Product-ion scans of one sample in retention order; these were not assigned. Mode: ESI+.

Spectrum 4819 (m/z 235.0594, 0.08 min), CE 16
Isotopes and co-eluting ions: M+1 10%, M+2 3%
Peak m/z	relative abundance
115.086	1
142.118	3
145.026	4
159.078	3
186.185	3
190.095	1
217.047	9
235.058	100

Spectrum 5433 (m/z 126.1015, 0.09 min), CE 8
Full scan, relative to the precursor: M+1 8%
Peak m/z	relative abundance
124.083	2
126.101	100

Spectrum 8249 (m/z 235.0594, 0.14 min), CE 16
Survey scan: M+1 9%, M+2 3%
Peak m/z	relative abundance
107.046	5
114.053	8
119.012	2
146.077	7
152.008	6
159.047	8
165.099	9
177.007	5
179.114	6
219.042	2
235.059	100

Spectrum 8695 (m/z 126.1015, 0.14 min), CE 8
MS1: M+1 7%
Peak m/z	relative abundance
126.062	1
126.101	100
126.164	1

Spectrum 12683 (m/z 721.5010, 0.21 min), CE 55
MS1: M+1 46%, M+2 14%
Peak m/z	relative abundance
101.091	31
103.076	18
121.062	39
136.060	34
155.067	16
175.109	21
179.042	18
184.060	17
185.092	16
195.117	21
201.937	13
327.071	16
335.304	26
337.055	14
338.962	24
361.074	32
383.139	96
385.167	13
388.208	30
439.201	100
443.245	25
448.083	56
448.256	22
495.259	37
551.309	18
600.020	13
644.327	19
719.479	20

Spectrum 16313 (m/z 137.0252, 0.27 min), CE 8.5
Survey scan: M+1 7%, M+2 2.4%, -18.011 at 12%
Peak m/z	relative abundance
108.064	3
109.011	5
109.073	20
119.015	13
121.050	6
121.084	7
122.074	4
122.090	6
137.025	100

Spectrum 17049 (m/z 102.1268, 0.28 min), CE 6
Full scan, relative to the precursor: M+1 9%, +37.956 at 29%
Peak m/z	relative abundance
101.081	1
102.000	1
102.053	6
102.092	2
102.127	100

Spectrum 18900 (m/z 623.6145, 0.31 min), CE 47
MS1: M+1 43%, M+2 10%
Peak m/z	relative abundance
104.041	90
112.074	36
121.065	78
127.054	47
139.087	63
141.068	47
141.102	47
143.078	45
153.023	36
153.100	43
155.123	39
159.100	54
159.113	36
198.120	38
210.116	53
211.153	38
234.187	49
238.109	50
262.106	56
270.133	43
281.153	42
282.275	37
310.307	100
311.287	41
312.892	45
338.334	51
391.192	62
485.181	47

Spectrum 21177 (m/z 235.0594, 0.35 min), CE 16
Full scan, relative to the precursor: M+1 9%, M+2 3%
Peak m/z	relative abundance
110.068	8
121.061	7
157.956	2
160.134	4
177.059	6
179.123	2
217.047	7
235.058	100

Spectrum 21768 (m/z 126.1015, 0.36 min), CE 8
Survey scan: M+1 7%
Peak m/z	relative abundance
106.980	2
124.084	2
126.101	100

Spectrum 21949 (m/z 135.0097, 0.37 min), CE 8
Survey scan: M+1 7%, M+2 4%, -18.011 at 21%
Peak m/z	relative abundance
105.001	5
105.999	1
107.014	10
107.058	3
117.996	1
119.016	2
120.984	2
121.088	2
135.010	100

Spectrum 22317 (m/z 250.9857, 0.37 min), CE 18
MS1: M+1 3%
Peak m/z	relative abundance
196.965	18
223.975	100
250.984	7

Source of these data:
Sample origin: Homo sapiens
Mass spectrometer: Agilent 6550 QTOF
Method: HILIC positive mode
Material: follicular fluid
Run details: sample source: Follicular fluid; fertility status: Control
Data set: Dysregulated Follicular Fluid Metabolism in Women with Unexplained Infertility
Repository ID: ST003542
